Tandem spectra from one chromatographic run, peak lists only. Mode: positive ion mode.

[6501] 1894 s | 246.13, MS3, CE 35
70.983 201
116.088 108
117.027 67
130.048 169
147.127 600
147.976 893
149.064 323
199.047 41
199.918 196
228.119 999
229.284 146

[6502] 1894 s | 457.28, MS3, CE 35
199.185 113
213.128 999
226.999 211
230.404 72
231.120 564
328.392 46
344.266 184
354.311 52
356.274 263
372.199 205
439.231 369

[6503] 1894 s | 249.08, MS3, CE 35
147.946 105
213.054 40
231.029 999

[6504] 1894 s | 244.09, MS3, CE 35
129.901 89
147.014 999
226.304 120
227.095 919

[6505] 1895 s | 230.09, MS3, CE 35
69.962 80
133.031 63
155.020 999
212.060 126

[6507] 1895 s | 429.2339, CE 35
245.080 999

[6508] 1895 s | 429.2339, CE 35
245.123 999
246.201 157

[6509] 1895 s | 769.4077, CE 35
557.380 999

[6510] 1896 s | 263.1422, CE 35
85.955 290
149.972 999
215.186 82
217.101 217
244.981 196

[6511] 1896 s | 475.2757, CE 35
213.065 79
227.115 107
231.011 310
248.251 72
249.116 396
355.192 64
356.314 340
456.435 200
457.330 999

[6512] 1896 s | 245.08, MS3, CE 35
70.001 269
116.007 88
129.915 42
147.896 999
199.150 296
227.040 869

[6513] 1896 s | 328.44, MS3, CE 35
183.120 88
271.897 87
279.630 90
292.421 999

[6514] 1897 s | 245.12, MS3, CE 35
69.922 163
115.933 86
129.852 62
148.035 966
199.197 100
227.104 999

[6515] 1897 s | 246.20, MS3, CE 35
69.927 194
70.976 411
101.932 41
130.828 45
138.881 41
147.065 374
147.877 895
148.852 811
199.062 120
200.079 479
228.246 999
229.048 145

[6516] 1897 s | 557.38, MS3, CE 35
226.132 132
240.129 97
241.107 66
305.169 105
323.261 215
328.246 236
345.240 518
355.224 191
424.334 103
443.235 74
452.264 986
460.272 999
470.327 305
539.328 611

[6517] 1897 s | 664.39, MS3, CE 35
323.233 64
406.077 121
407.201 67
422.221 63
425.079 186
452.417 765
518.647 77
519.631 102
533.279 85
548.478 66
565.355 999
636.480 905
646.447 600
647.385 207

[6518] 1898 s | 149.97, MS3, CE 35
103.888 288
132.959 999

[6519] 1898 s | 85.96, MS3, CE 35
68.963 999

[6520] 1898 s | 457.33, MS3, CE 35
199.121 113
213.089 999
227.044 275
231.026 591
344.206 140
354.322 55
356.271 312
372.381 160
439.294 357
440.309 53

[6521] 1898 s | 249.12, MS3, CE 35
231.050 999

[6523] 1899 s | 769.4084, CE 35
557.337 999

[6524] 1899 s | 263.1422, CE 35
85.918 252
149.934 999
215.185 94
217.091 210
244.995 178

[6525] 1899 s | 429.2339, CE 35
245.121 999
246.187 201

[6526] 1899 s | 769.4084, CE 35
557.369 877
558.326 999

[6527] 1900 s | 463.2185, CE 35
245.166 999
331.081 99
444.228 72
445.282 71

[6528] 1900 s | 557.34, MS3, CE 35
226.106 126
240.090 87
258.177 90
305.247 114
323.296 241
328.201 159
345.179 488
355.249 195
424.298 122
442.294 77
452.274 982
460.343 999
470.285 347
539.350 595

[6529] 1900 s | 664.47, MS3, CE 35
323.161 383
353.323 137
355.465 97
424.724 136
434.290 316
435.224 80
452.238 733
518.198 139
537.738 113
549.492 156
565.512 999
636.387 904
646.482 476
647.676 123

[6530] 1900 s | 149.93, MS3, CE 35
103.922 262
132.895 999

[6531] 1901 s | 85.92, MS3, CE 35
69.038 999

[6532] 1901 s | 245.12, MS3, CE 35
69.917 143
115.996 55
130.055 72
148.041 999
199.191 172
227.125 798

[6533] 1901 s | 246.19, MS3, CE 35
70.998 313
116.141 60
148.059 776
149.114 493
184.346 51
200.418 99
228.151 999
229.146 251

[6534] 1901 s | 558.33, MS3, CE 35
305.256 131
323.254 126
328.199 240
345.223 477
346.257 190
355.295 145
452.303 999
453.318 498
460.292 808
461.337 480
470.321 244
471.277 202
539.402 481
540.457 393

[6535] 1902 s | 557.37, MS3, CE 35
226.044 111
241.135 95
305.229 95
323.171 209
328.158 178
345.218 429
355.188 159
424.291 105
452.285 999
453.271 117
460.282 879
470.393 284
539.314 561
540.349 154

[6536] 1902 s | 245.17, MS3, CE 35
69.984 137
129.912 57
148.027 999
198.970 121
227.098 946

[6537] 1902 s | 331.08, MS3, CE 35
145.087 84
187.070 128
191.425 91
241.828 86
244.070 146
260.060 44
273.726 63
285.072 159
303.140 261
313.259 999

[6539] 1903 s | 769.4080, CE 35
557.328 999

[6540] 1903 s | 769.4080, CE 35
557.369 999
558.312 218

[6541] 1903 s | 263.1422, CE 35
85.956 268
133.035 43
150.060 999
215.148 69
217.051 240
245.044 244

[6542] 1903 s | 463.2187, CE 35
245.072 999
331.151 48
444.287 44
445.375 57

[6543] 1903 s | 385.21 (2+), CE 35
213.120 250
332.110 267
335.776 216
367.454 266
368.383 417
373.950 433
376.117 551
376.916 622
378.934 339
433.592 287
477.483 181
492.251 279
557.383 999
664.532 188

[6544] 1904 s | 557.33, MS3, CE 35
226.139 150
240.070 73
305.239 124
323.250 215
328.232 157
345.219 417
355.247 193
424.284 111
442.245 66
443.281 72
452.308 999
460.335 935
470.295 283
539.362 550

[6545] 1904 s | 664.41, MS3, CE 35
305.262 91
389.300 82
433.190 52
434.002 147
443.500 52
452.275 620
468.451 94
490.277 80
533.351 50
551.391 92
565.468 999
567.526 169
636.506 809
647.005 611

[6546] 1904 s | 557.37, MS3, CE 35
226.079 100
240.068 77
258.095 79
305.206 151
323.195 161
328.157 193
345.257 443
355.287 169
424.301 148
452.237 973
460.268 999
470.322 314
539.312 553
540.370 121

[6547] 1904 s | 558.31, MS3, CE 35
226.109 146
323.170 243
328.219 243
345.204 408
346.223 130
355.221 164
452.266 999
453.317 328
460.285 882
461.266 338
470.288 300
471.405 136
539.328 576
540.323 299

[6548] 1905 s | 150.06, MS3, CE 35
103.983 315
133.012 999

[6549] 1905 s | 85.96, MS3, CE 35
68.767 999

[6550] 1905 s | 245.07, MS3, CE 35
69.884 293
116.227 132
148.018 999
199.095 362
227.133 865

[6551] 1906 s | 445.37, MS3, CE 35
218.091 69
256.863 144
278.965 74
298.303 338
299.004 148
328.331 110
356.039 220
358.235 54
373.436 219
400.549 249
402.825 319
427.413 999
428.379 307
429.413 86

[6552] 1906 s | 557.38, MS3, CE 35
258.216 40
452.356 61
460.285 306
470.328 754
539.304 999
540.633 49

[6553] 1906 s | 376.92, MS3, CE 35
169.922 45
184.948 195
213.097 999
270.286 135
332.820 114
353.836 127
359.484 55
362.680 56
367.258 75

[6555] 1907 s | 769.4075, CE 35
557.355 999
558.339 213

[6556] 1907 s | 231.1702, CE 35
71.984 999
85.937 50
131.962 713
185.005 672
202.943 67
213.020 720

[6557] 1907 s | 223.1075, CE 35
166.111 557
177.036 999
204.913 457

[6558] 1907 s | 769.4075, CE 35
557.347 210
558.402 702
559.393 999

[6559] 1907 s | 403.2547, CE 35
184.972 148
201.105 65
219.048 470
239.083 159
284.076 999
385.222 711
393.960 64

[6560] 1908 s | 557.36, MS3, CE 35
226.047 134
240.084 86
241.176 97
305.158 101
323.256 223
328.132 194
345.239 453
355.253 175
424.365 140
452.278 978
460.274 999
470.263 283
539.343 623
540.329 91

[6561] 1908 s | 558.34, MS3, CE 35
241.055 182
323.254 223
328.232 254
345.244 530
346.231 181
355.217 193
452.274 999
453.253 594
460.260 950
461.275 558
470.266 264
471.370 199
539.306 477
540.394 412

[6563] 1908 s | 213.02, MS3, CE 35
185.085 999

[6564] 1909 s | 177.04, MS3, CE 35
119.947 999

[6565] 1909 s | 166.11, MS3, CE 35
119.956 999
148.092 52
148.941 102

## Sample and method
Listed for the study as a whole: food metagenome, blank sample
Acquired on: LTQ-FT (Thermo Fisher Scientific)
Sample: organism: food metagenome; food: Natto
Data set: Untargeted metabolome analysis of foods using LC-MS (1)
